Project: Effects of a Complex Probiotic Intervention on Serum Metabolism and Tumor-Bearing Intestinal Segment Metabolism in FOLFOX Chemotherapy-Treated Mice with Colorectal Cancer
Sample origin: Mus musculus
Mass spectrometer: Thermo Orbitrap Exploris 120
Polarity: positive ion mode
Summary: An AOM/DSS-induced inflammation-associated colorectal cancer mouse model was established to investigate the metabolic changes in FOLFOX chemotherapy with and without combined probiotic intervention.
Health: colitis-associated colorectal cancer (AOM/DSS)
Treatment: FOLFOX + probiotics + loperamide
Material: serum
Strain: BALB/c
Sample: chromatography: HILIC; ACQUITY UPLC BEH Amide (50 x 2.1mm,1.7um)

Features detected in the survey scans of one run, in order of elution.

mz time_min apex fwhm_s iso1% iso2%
170.060 2.62 3.5e5 3 - -
335.128 2.62 3.0e5 4 - -
374.138 2.62 1.4e5 3 - -
319.153 2.62 9.7e4 3 - -
408.123 2.62 8.9e4 3 - -
570.283 2.62 8.7e4 9 - -
611.185 2.62 8.4e4 20 - -
450.245 2.62 7.0e4 3 - -
538.100 2.62 6.9e4 3 - -
716.551 2.62 6.5e4 7 - -
515.190 2.62 6.3e4 5 - -
702.535 2.62 6.2e4 13 - -
198.974 2.63 6.1e5 3 - -
655.242 2.63 3.1e5 2 - -
146.060 2.63 3.0e5 4 - -
342.170 2.63 2.6e5 3 - -
248.043 2.63 2.6e5 5 - -
132.095 2.63 2.3e5 8 - -
235.202 2.63 2.3e5 3 - -
132.095 2.63 2.3e5 3 - -
214.948 2.63 1.8e5 3 - -
345.188 2.63 1.6e5 4 - -
657.240 2.63 1.4e5 3 - -
255.119 2.63 1.1e5 10 - -
232.103 2.63 1.0e5 5 - -
250.038 2.63 9.9e4 5 - -
251.061 2.63 9.6e4 3 - -
358.036 2.63 9.2e4 3 - -
132.112 2.63 7.2e4 3 - -
229.086 2.63 6.0e4 8 - -
144.081 2.63 5.7e4 5 - -
226.091 2.63 5.5e4 10 - -
155.010 2.65 5.5e5 3 - -
459.250 2.65 1.2e5 7 - -
258.074 2.65 1.2e5 5 - -
500.277 2.65 6.3e4 7 - -
624.236 2.65 5.6e4 11 - -
230.242 2.66 1.6e6 3 9 -
242.100 2.66 8.8e5 5 11 -
118.080 2.66 8.4e5 2 - -
247.201 2.66 7.7e5 4 14 -
202.107 2.66 5.8e5 3 - -
222.183 2.66 3.4e5 3 - -
148.114 2.66 2.9e5 12 - -
184.097 2.66 2.7e5 3 - -
118.095 2.66 2.5e5 3 - -
200.077 2.66 2.0e5 3 - -
234.027 2.66 9.2e4 3 - -
282.222 2.66 7.1e4 43 - -
526.314 2.66 6.5e4 10 - -
476.277 2.66 5.9e4 5 - -
321.112 2.66 5.2e4 3 - -
273.121 2.67 2.3e6 3 12 7
266.203 2.67 1.2e6 3 11 -
144.102 2.67 1.2e6 3 7 -
244.221 2.67 1.1e6 3 10 -
118.092 2.67 8.6e5 4 - -
118.091 2.67 7.1e5 4 - -
216.054 2.67 4.7e5 3 - -
120.090 2.67 4.2e5 4 - -
209.092 2.67 4.2e5 6 14 -
118.093 2.67 3.4e5 3 - -
261.181 2.67 2.9e5 3 - -
282.177 2.67 1.8e5 3 - -
264.081 2.67 1.6e5 3 - -
283.163 2.67 1.6e5 3 - -
331.203 2.67 1.4e5 3 - -
92.037 2.67 1.3e5 23 - -
202.155 2.67 9.5e4 3 - -
319.197 2.67 8.6e4 3 - -
338.150 2.68 3.4e5 3 - -
619.288 2.68 3.2e5 2 - -
149.125 2.68 1.9e5 3 - -
307.122 2.68 1.6e5 4 - -
165.099 2.68 1.5e5 3 - -
192.065 2.68 1.4e5 5 - -
337.187 2.68 1.0e5 3 - -
435.251 2.68 8.1e4 9 - -
233.089 2.68 5.9e4 6 - -
292.198 2.69 3.4e5 3 - -
247.176 2.69 2.7e5 3 - -
244.177 2.69 1.7e5 5 - -
230.138 2.69 8.9e4 4 - -
452.277 2.69 7.9e4 7 - -
483.250 2.69 6.3e4 9 - -
286.036 2.69 5.7e4 3 - -
456.332 2.70 1.3e6 2 - -
177.135 2.70 2.5e5 4 - -
180.978 2.70 1.4e5 12 - -
417.240 2.70 1.3e5 7 - -
273.135 2.70 8.9e4 4 - -
206.150 2.70 7.1e4 8 - -
202.119 2.71 1.5e6 6 10 -
176.139 2.71 5.0e5 8 7 -
194.139 2.71 3.2e5 4 - -
213.063 2.71 1.6e5 4 - -
229.037 2.71 1.1e5 4 - -
182.075 2.71 9.9e4 6 - -
116.107 2.71 7.7e4 6 - -
107.967 2.71 6.0e4 4 - -
